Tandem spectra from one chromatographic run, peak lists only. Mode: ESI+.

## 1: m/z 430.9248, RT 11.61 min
151.1146 12
158.9649 100
161.0166 13
193.0723 12
199.0920 11
205.1176 14
207.1159 14
226.9504 25
228.9656 12
249.1386 11
259.1165 13
261.8502 11
267.1619 11
274.1821 12
279.1046 11
291.1522 15
303.1644 12
373.3022 18
375.3134 12
385.1593 12
429.2686 33
429.4063 11

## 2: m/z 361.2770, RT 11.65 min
90.9761 77
120.0826 49
121.1021 52
158.9612 87
179.0628 68
200.0643 43
201.0932 49
215.0554 44
217.0418 60
219.0992 44
247.1252 46
255.1616 60
258.1012 43
277.1422 64
293.1891 49
299.1592 50
302.1478 50
313.2072 48
315.1298 46
329.1354 43
359.2023 55
359.2616 100

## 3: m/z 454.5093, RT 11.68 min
107.9777 23
153.1245 28
226.2501 74
227.2503 31
230.2449 38
231.0172 27
231.0626 25
240.2803 28
253.1022 24
254.2816 100
259.2726 24
283.1413 26
284.0027 23
295.1620 26
373.3866 27
385.2296 27
387.2425 27
434.2105 23
436.4865 45
437.4898 36
438.5011 32
452.4174 24

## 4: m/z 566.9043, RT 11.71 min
105.0263 7
153.0532 10
158.9633 30
165.1208 7
205.1210 9
220.8675 10
223.1598 8
224.1003 8
226.9500 100
282.3157 10
294.9538 7
297.1112 8
312.1937 7
313.1615 8
331.1571 8
520.6030 7
563.3646 32
563.4182 11
563.8741 9
564.3715 20
564.5984 8
565.3600 16

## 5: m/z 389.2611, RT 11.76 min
112.0862 41
123.0504 31
133.0298 32
137.0968 56
139.0722 32
185.1079 33
188.9922 40
189.9840 33
233.1519 41
237.0734 35
297.1314 34
323.1507 45
323.2223 56
331.2503 34
333.2062 40
335.1965 34
344.2203 43
345.2678 40
361.2229 35
371.1824 32
383.3871 37
387.2290 100

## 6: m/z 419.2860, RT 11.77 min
104.9916 40
111.0372 46
113.0597 43
123.0481 48
147.0414 47
147.0945 39
147.1186 39
155.1135 46
158.9669 40
204.0788 42
213.0606 44
216.9332 42
249.1829 40
256.1638 49
265.1737 42
291.2361 41
294.1319 47
295.1825 45
364.9395 42
417.2704 69
417.2953 100
417.3832 67

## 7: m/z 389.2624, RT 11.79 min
74.8799 31
151.1091 31
155.1259 34
163.0758 44
166.0887 28
166.9131 28
167.0648 41
178.9907 30
199.0885 35
259.1028 31
263.1196 30
280.1886 30
280.8019 31
321.1252 37
329.1821 30
331.1494 32
331.1957 31
338.2643 38
373.2405 32
387.2031 34
387.2430 100
387.2856 63

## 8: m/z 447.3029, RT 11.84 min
123.0755 39
137.0946 44
145.0269 35
178.9938 63
205.0909 39
234.1457 38
259.0272 36
263.1635 66
317.1950 39
331.2497 43
346.2457 39
352.2974 39
353.2506 39
379.2968 39
387.2102 48
389.1355 43
389.2337 70
389.3053 47
399.2513 45
445.2494 57
445.2618 50
445.3622 100

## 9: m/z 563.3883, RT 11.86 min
54.9010 7
90.9740 7
95.1148 7
109.1049 9
123.0461 7
135.0098 7
158.9641 27
193.1283 8
201.1113 8
226.9515 100
272.9683 7
284.2927 10
307.1520 13
321.1738 7
349.2109 7
405.2427 7
437.8042 6
495.3194 7
520.3037 7
561.3676 23
561.4149 11
561.4485 11

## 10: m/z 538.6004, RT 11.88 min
189.1734 38
193.0833 41
209.0768 56
226.9522 45
233.1599 35
251.1658 31
254.2855 50
282.3161 38
286.3261 37
305.9831 30
335.1429 32
380.4629 32
395.2116 32
494.5548 30
497.2692 45
535.2993 43
535.3451 36
536.2512 65
536.2891 43
536.5741 100
536.6143 30
536.9583 35

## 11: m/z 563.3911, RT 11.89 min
107.0556 11
158.9625 32
181.0797 13
193.0861 9
222.2218 9
226.9509 100
227.2072 9
242.2721 10
251.1261 9
278.1544 10
282.3156 13
284.2986 16
305.2390 11
347.2165 10
391.3279 9
434.3821 10
547.3574 9
561.2660 17
561.3251 20
561.3562 20
561.4124 18
561.4562 18

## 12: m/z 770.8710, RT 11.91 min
158.9660 12
223.0892 8
226.9513 100
294.9368 27
304.1935 8
307.1269 8
337.1868 10
352.9056 9
359.1545 8
362.9264 26
364.9235 9
408.2603 9
430.9111 20
432.9733 9
485.3624 8
494.5743 9
498.9028 11
499.2728 8
527.4682 9
638.1572 9
654.5819 8
761.2692 8

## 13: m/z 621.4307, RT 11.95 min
109.8931 33
111.0814 32
122.0613 28
151.1461 28
204.0251 29
215.0644 29
216.9234 51
226.9506 100
227.9531 37
237.1075 31
261.1309 28
268.8557 29
307.1574 29
315.1689 31
434.9748 29
449.4429 29
519.3174 31
520.5785 47
533.3354 33
553.4287 34
618.4377 34
619.3937 56

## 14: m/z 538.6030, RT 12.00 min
109.1015 34
123.1144 32
135.1176 41
158.9693 39
164.0813 36
171.0786 36
226.9496 34
251.0987 34
253.1212 34
254.2852 61
282.3210 38
284.2912 42
286.3066 33
307.1587 33
323.2150 31
350.2059 31
492.5467 43
495.2628 60
520.5656 42
535.8224 67
536.3984 33
536.5848 100

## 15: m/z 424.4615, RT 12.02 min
97.0674 16
100.1106 18
109.1040 19
163.0103 26
172.1682 100
173.1705 19
179.1085 15
181.0813 23
186.1901 27
197.0835 16
200.2055 25
208.1081 15
251.1310 22
252.2614 19
256.2570 15
269.0453 15
287.0809 17
311.1331 18
365.2258 18
393.1844 19
405.2252 16
421.8183 15

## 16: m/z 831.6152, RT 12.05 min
121.0636 39
237.1090 39
279.1325 48
327.1189 41
352.8882 39
354.8989 39
362.9220 58
362.9549 47
391.2432 41
393.3561 43
420.8790 93
461.3422 40
501.3314 47
522.5936 39
523.6030 100
560.8339 37
561.4138 38
613.2731 39
828.6160 43
828.7028 38
829.5998 57
829.6915 60

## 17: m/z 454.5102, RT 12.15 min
100.1087 21
123.0419 19
123.1170 20
140.1332 21
148.0765 19
226.2496 25
230.2499 30
242.2968 24
252.9668 17
254.2853 39
255.2883 19
258.2849 19
262.1432 19
271.1355 19
311.1472 24
331.1903 19
355.2083 19
385.2707 17
389.2085 18
395.2511 21
451.2174 27
452.4816 100

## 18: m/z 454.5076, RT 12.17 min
90.9756 7
116.1087 8
159.0176 7
165.0905 7
207.1073 7
223.0919 7
226.2517 8
227.2582 12
228.2306 16
230.2495 10
242.2814 7
254.2860 24
255.2849 7
256.2539 11
258.2864 11
261.1420 10
283.3098 6
295.1493 7
311.1880 7
321.2119 7
436.4840 12
452.4821 100

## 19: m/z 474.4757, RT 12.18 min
116.0508 48
163.1476 51
170.0862 46
172.1140 100
200.8651 46
205.1214 80
221.1195 47
229.0831 48
245.1243 67
263.1270 64
263.1625 46
293.1797 55
317.2080 49
322.2151 52
362.2500 47
387.3237 53
411.4713 69
417.2217 51
417.3642 51
431.3104 49
471.3024 78
471.3427 54

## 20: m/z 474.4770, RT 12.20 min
108.0914 62
158.9668 60
172.1129 100
174.1116 100
205.1121 60
217.0738 56
218.1543 60
221.1167 67
266.8779 75
273.1505 59
286.3048 56
307.1847 60
359.2169 60
407.2123 73
415.2698 100
415.4155 67
417.1982 67
419.2373 60
431.2884 71
441.2560 62
454.2692 66
472.4793 56

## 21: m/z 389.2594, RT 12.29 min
123.0393 33
124.0415 34
166.0836 35
179.0627 32
181.1300 52
188.9840 45
195.0596 36
201.8756 34
233.1124 33
239.1618 46
243.1178 31
247.1282 45
287.1644 41
313.1436 35
325.1323 36
331.2148 60
341.2138 40
345.2366 35
351.1901 44
354.7535 35
355.1998 54
387.2350 100

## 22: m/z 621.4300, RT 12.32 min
165.0849 43
186.1222 47
216.9238 78
223.0991 52
226.9548 73
284.9127 63
303.1104 49
336.2252 48
362.9540 53
418.1506 44
419.1075 51
419.2950 74
421.1555 53
459.2551 48
467.2442 46
520.5739 53
521.5636 44
555.4929 55
618.5114 45
619.3976 100
619.4465 62
619.4875 50

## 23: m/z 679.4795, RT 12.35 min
205.0558 49
209.1373 71
213.1107 52
216.9273 50
226.9512 100
310.1685 51
337.1535 46
339.1555 51
344.9234 47
362.2765 46
399.2060 51
552.3395 90
598.3682 49
609.3940 48
631.8672 51
637.5684 52
643.1943 57
654.0873 67
664.4663 60
676.5699 54
677.4423 60
677.5179 58

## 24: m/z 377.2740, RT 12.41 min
107.9688 36
111.0083 44
113.0623 47
120.0557 33
122.0616 29
123.0398 34
135.0350 46
155.1042 34
179.1034 37
191.0714 29
223.0970 29
241.0471 34
256.1585 31
261.1230 35
293.1357 42
301.1326 45
307.1512 32
320.2356 29
331.1400 31
359.2299 34
375.2264 100
375.3137 38

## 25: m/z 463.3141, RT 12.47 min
106.9524 41
121.0758 48
125.0187 39
148.0496 45
178.1239 43
199.0914 39
206.0055 46
222.2241 40
223.0943 40
235.1102 43
237.1121 44
271.1610 48
280.1821 40
289.2034 42
292.1574 50
297.7117 49
331.1968 46
351.0820 45
377.3548 45
393.2059 68
403.2155 47
461.2700 100

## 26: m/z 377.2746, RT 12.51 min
97.0757 21
123.1154 29
125.0174 30
128.0600 21
153.0543 28
161.1310 24
165.0887 23
173.0145 23
191.0679 21
205.1138 30
207.0911 28
209.0865 25
223.0900 26
237.1135 21
249.1743 22
264.1591 24
291.1976 22
317.1846 30
319.1964 27
319.2296 24
375.2470 100
375.2958 21

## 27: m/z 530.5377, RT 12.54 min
132.9846 61
247.0858 43
279.1531 54
319.1828 46
360.2083 51
363.2328 43
377.2370 52
387.1862 45
395.1811 45
400.2219 52
403.3256 46
420.2228 45
421.2883 45
443.3883 80
445.3278 52
461.2558 86
470.3277 49
513.3927 45
527.2909 57
527.4402 58
528.3746 49
530.5388 100

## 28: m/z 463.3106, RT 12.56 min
104.9939 51
113.0748 57
123.0462 60
123.1147 44
152.0726 45
199.1508 45
222.1237 43
236.1433 51
259.1323 47
293.1352 49
307.2449 57
334.1759 51
347.2669 48
352.0530 45
393.2160 59
395.1995 45
415.2747 51
430.2931 43
446.2633 46
446.3054 51
460.3740 51
461.2859 100

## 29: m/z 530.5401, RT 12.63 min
123.1167 66
137.0564 57
158.9670 62
226.9536 100
237.1403 61
251.0894 74
295.2067 59
317.1930 58
326.1453 54
371.3246 54
373.2139 59
394.1905 61
403.2914 55
439.3188 64
472.3604 61
473.2822 62
497.3073 61
527.4026 86
527.4382 89
527.4954 55
528.3847 57
528.4464 89

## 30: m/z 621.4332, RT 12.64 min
102.1278 27
158.9579 41
200.9492 28
205.1149 31
215.1197 37
216.9278 48
221.1100 29
226.9511 72
240.0986 29
243.9547 37
245.1549 27
268.2948 29
336.2141 29
347.2737 29
349.2088 59
390.3039 31
442.3651 31
504.4654 33
619.3603 44
619.3942 44
619.4109 100
619.4855 29

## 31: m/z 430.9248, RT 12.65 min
90.9741 11
107.0841 11
123.1144 15
158.9632 100
161.0505 11
162.9920 11
191.2397 11
223.1656 13
226.1098 11
226.9493 26
272.2994 16
275.1510 13
278.1767 12
319.1941 12
328.2440 14
345.2810 11
347.2253 12
373.2508 15
375.2196 11
415.2737 11
429.1972 22
429.2419 15

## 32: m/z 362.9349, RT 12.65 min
90.9769 18
104.0109 12
117.0883 12
153.0556 13
154.0594 13
158.9142 12
158.9634 96
193.0823 12
205.1236 12
226.9507 34
251.0893 13
251.1208 13
261.0254 13
263.1230 12
273.1967 12
289.2107 13
301.1383 18
305.2380 12
322.0176 12
361.1582 32
361.2217 51
361.2697 100

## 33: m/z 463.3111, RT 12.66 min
121.0604 80
135.0714 45
179.0627 79
191.1709 45
193.1187 49
195.1013 48
207.1038 45
254.0816 47
261.1628 46
277.1377 51
278.1801 63
281.9237 53
307.1639 57
317.2034 53
319.2251 46
334.9633 55
375.2697 62
397.2864 46
429.2482 46
444.3387 56
461.2747 50
461.3294 100

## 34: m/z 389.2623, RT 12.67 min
109.1035 29
137.0538 28
137.1074 35
149.0220 27
149.1313 26
176.0392 26
178.9826 25
187.0706 26
188.9753 28
193.0880 28
218.2070 34
263.0903 25
279.1631 27
289.2521 27
317.2242 26
331.1925 28
333.1659 28
344.7556 28
365.1178 26
387.1482 25
387.2261 100
387.2884 26

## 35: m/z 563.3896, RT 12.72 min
83.0449 8
125.1327 9
158.9632 23
201.0262 8
226.9514 100
227.2374 8
227.9413 9
227.9656 8
282.3154 20
296.3305 9
358.2401 9
362.9289 11
391.2495 10
451.8186 10
458.2805 9
498.4046 9
525.3448 10
543.4189 9
545.4272 12
560.4236 14
561.3316 12
563.3818 54

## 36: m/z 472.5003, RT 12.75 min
116.0503 86
129.9878 27
134.9998 24
154.9356 29
172.1159 100
189.1324 37
201.0457 23
219.1144 31
237.1324 28
247.1289 23
269.1172 24
345.1711 30
357.2444 26
403.2725 31
407.2230 25
413.3224 32
415.3635 41
417.2525 35
428.3222 30
436.2341 30
457.2622 29
469.3802 28

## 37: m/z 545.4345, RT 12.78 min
125.0262 33
132.9870 31
249.0797 32
266.0968 31
321.1310 31
359.1747 30
364.1591 43
375.2511 30
409.2149 38
435.2427 33
443.1844 42
461.2774 30
463.1859 30
479.2748 50
483.4581 33
508.5572 33
542.3511 34
543.3651 34
543.4246 59
543.4412 44
543.4885 58
545.4377 100

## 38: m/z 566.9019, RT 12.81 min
90.9762 10
127.1137 7
132.9874 6
158.9623 50
226.9134 8
226.9529 100
254.2854 9
258.2538 6
282.3125 14
286.2874 6
294.9460 6
296.2943 6
321.1247 6
325.1281 6
394.3085 6
474.3217 6
499.3598 6
530.5341 10
532.8544 7
563.3627 16
564.3900 11
565.3798 11

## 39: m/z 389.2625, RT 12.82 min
119.0900 74
134.9986 52
136.0900 64
149.0235 74
178.9905 60
180.1206 60
183.0681 64
207.0987 51
219.0981 51
249.1798 57
253.2186 53
258.1067 53
268.0002 56
273.1795 47
284.1798 52
323.2181 61
329.1693 100
341.1802 56
358.7906 52
387.1844 68
387.2408 88
387.2861 79

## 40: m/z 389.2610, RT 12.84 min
103.9547 51
128.0214 58
149.0935 51
161.1054 53
172.1095 61
178.9868 57
179.0078 58
191.0702 59
249.1580 65
253.1474 58
272.1761 67
277.1452 51
289.0105 55
329.2455 57
333.1668 53
341.1863 58
343.1707 58
349.1696 53
353.9762 53
373.1274 54
387.2055 57
387.2379 100

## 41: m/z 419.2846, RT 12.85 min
99.0127 58
109.0648 74
123.0444 62
132.9915 79
165.0858 100
172.1121 60
177.0877 60
193.0506 60
217.0957 74
223.0955 65
263.1729 64
287.0884 60
298.1633 65
305.1761 65
319.2254 96
333.2009 71
347.1737 76
357.2415 60
387.1822 64
387.2684 64
399.2429 60
417.2156 85

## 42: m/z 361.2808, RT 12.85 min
90.9797 25
109.1001 21
121.1027 22
158.9622 100
177.0957 24
188.9823 24
208.0713 26
226.9491 28
226.9798 23
237.1452 25
256.1558 28
290.1722 28
299.1504 23
301.1731 21
303.1708 22
324.2806 25
332.2062 24
343.1855 22
343.2445 23
358.3672 23
359.1902 26
359.2555 31

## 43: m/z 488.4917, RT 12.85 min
107.0826 54
129.9836 49
131.0773 56
157.8656 58
158.9615 79
191.1418 49
207.0881 60
226.9532 83
243.8925 66
279.1570 54
322.7234 70
329.1768 50
359.1438 50
383.2953 58
387.3389 93
401.3076 100
403.3215 50
429.2589 61
431.3242 51
444.3370 51
446.3140 69
485.3325 50

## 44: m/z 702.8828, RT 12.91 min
143.0935 4
158.9657 10
193.0834 6
226.9517 100
227.9534 8
232.1382 4
294.9384 12
338.3709 4
362.9262 28
391.3231 4
417.4388 4
428.1154 5
430.9133 11
477.3656 4
500.6107 5
667.8553 6
679.4680 4
699.4571 6
699.5430 6
699.6276 6
700.5439 5
700.6185 4

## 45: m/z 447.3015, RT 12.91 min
107.9682 37
115.0803 59
147.1139 26
167.0316 29
174.9421 31
175.9525 24
188.9819 45
190.9841 25
218.7989 25
230.1049 26
237.1074 30
249.1695 30
249.1915 27
335.1859 36
359.2598 77
373.2295 28
383.2541 25
427.3169 27
445.2476 34
445.2878 74
445.3279 100
445.3666 52

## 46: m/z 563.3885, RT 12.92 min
90.9735 7
123.0417 7
123.0770 7
158.9631 59
210.0878 7
226.9505 100
226.9967 8
237.1411 7
242.2561 8
248.7675 7
250.1475 8
282.3084 18
289.1784 7
357.1506 7
389.1842 8
519.3389 9
537.3446 8
560.3445 8
561.3382 10
561.3497 14
561.4073 12
561.4477 11

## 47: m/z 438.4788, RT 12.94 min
137.0569 63
142.9415 67
168.0393 57
180.0688 59
181.1602 69
186.1869 90
186.9382 61
205.0816 59
210.0999 63
214.2151 100
215.2167 63
221.1166 61
224.0891 63
232.9128 64
237.1509 61
243.2460 59
251.1155 57
279.1812 66
321.2428 77
399.2461 63
404.2245 69
436.8457 67

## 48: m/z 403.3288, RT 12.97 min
97.0633 22
98.0284 30
132.0972 50
175.1560 28
191.0582 22
198.9960 26
219.0992 26
237.1072 25
249.1128 24
251.1557 28
260.8777 25
306.1742 22
331.1968 41
331.2223 27
333.2137 28
345.2479 60
357.2058 28
361.2799 35
384.3266 25
387.2468 25
401.1838 43
401.3010 100

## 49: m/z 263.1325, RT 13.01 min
107.0864 46
132.9291 5
147.0007 39
192.0006 6
197.1141 29
219.8579 100
239.8554 40
249.1195 33

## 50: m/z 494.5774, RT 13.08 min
123.1230 52
151.1481 40
158.9660 43
177.0876 44
218.0865 43
220.9557 42
226.9512 100
237.1589 44
240.2752 41
263.1258 43
263.2388 45
283.3185 44
318.7908 57
318.8121 38
339.1576 44
362.2180 39
401.1750 39
406.7995 40
408.7769 49
426.8017 44
479.5498 44
491.2908 60

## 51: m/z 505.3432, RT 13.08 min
107.0468 47
123.1142 44
135.0018 44
212.9558 47
213.0574 49
216.9212 56
233.0380 52
256.2655 62
284.2953 72
295.1445 46
326.3351 49
336.2244 47
359.2694 54
371.1645 100
389.1714 43
389.2303 50
450.5097 53
451.3423 53
458.2693 47
484.0802 48
503.2900 89
503.3730 60

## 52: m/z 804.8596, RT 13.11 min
124.0660 21
149.0442 20
157.1205 22
163.1523 19
187.1364 26
208.1364 21
222.1234 17
226.9509 100
228.9591 19
242.9257 22
245.8879 18
362.9196 33
411.2404 17
430.9171 26
474.9423 33
501.7782 20
523.7114 18
527.4803 19
566.9267 18
567.3676 18
802.5922 21
802.6880 24

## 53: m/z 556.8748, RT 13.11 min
90.9716 11
202.9916 12
216.9213 33
218.9173 19
226.9503 100
227.9548 19
228.9561 12
239.1252 15
352.8960 18
353.0616 16
357.0594 15
420.8968 13
425.2130 11
430.9162 11
432.9265 15
467.7737 12
509.5468 17
520.8277 15
553.3488 12
554.3721 13
555.2490 12
555.3008 12

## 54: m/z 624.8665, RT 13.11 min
123.0417 20
123.9441 22
158.9631 55
216.9197 60
217.0801 20
218.9163 30
226.9526 100
227.9544 30
294.9435 20
309.1278 20
311.1396 20
319.2204 21
320.2489 20
337.2552 23
340.3582 20
344.1244 20
404.9962 20
412.8483 22
425.1474 20
463.3248 26
621.4038 30
622.4286 37

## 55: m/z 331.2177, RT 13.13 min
135.0351 80
165.1266 88
170.1048 60
173.1292 46
198.9997 94
204.1169 78
213.0124 82
216.1055 90
233.1136 60
235.1357 92
259.1363 66
263.1308 68
273.1554 94
276.1239 78
312.1845 100
313.1417 74
329.1911 88
329.2164 72

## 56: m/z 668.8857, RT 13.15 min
158.9610 12
226.9500 100
226.9880 21
227.9577 12
311.2944 12
330.9402 15
362.9271 90
375.3206 15
385.8973 12
393.2590 13
430.9139 53
432.1776 12
469.2733 12
489.5667 12
498.9045 15
501.1501 14
565.9798 13
566.8828 24
632.8876 14
634.8645 16
666.4388 19
667.3597 25

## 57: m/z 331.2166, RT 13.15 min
128.1223 61
132.0837 100
137.0566 70
157.1082 83
177.0897 67
182.0798 76
185.1056 72
192.1246 65
225.1535 65
227.8133 76
228.1349 78
263.1401 78
273.1380 46
277.1790 39
277.2022 15
277.2685 30
303.8597 57
329.1973 67

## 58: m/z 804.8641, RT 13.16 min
158.9622 26
196.0676 19
226.9505 100
242.9197 18
274.2180 19
294.9418 16
362.9265 29
378.9267 18
430.9143 48
445.3512 16
446.8965 24
465.2008 17
498.9075 29
507.2235 16
522.5837 22
566.8840 36
596.3780 19
635.8602 16
702.8697 19
737.1673 16
770.8505 19
771.8641 20

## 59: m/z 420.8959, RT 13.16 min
125.0924 22
158.9648 30
193.0816 30
216.9195 42
226.9506 22
271.0992 26
280.1792 35
288.1202 23
290.1440 25
290.2118 24
298.0900 23
299.2320 22
304.2067 23
306.2095 22
309.2050 23
348.2504 22
359.2576 24
402.2375 23
419.1547 28
419.2254 31
419.2710 100
419.3127 60

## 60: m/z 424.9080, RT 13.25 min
115.8429 32
214.9156 100
218.9172 36
220.9334 97
221.0988 31
232.9261 67
238.9288 33
250.9378 39
255.1527 33
261.0746 37
288.9247 44
295.8439 34
340.8658 32
345.0751 32
354.7097 36
360.9897 37
361.3944 40
362.8900 54
363.1484 33
380.8888 30
381.2398 30
423.2095 50

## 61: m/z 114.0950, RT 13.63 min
93.9284 70
95.7737 31
101.0088 100

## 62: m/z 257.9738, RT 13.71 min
98.9433 40
107.0474 27
131.0019 44
135.0118 37
136.9241 78
136.9707 36
139.0211 47
153.0365 45
156.9763 44
162.1273 30
168.9255 43
172.9876 36
198.0069 34
198.9283 100
199.9215 29
200.9326 76
218.9320 37
231.9510 35
234.9408 47
235.9541 38
252.9449 35
256.2191 38

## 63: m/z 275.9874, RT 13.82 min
100.9987 18
111.0648 26
115.9628 15
134.9423 25
138.9693 19
165.9020 48
180.9510 30
183.9103 26
187.8016 21
194.9045 22
198.9290 20
212.9247 26
216.9354 42
217.9352 19
218.8875 19
219.9253 23
232.9094 15
234.9466 100
235.9542 23
236.9484 15
237.9666 22
252.9573 18

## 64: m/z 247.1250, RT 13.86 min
117.0693 26
135.0530 100
135.9661 11
137.9670 42
144.9184 23
156.9711 10
191.9373 33
214.8196 34

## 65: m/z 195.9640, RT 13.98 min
94.0788 30
106.9855 30
116.9293 25
116.9766 37
120.9557 26
125.9375 23
134.9469 32
137.9062 34
138.9543 61
140.9164 21
148.9934 20
152.9525 24
154.9850 32
156.9651 50
158.9673 34
168.9252 24
174.9730 100
176.9341 27
182.9081 29
192.9809 22

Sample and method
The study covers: Acropora, Porites
Instrument: maXis
Material: coral or algae tissue disc
Method: maXis qTOF positive mode
Transect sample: E
Setting: Flint island
Extract: 70% methanol
Dataset: Southern Line Islands Coral Interactions metabolome
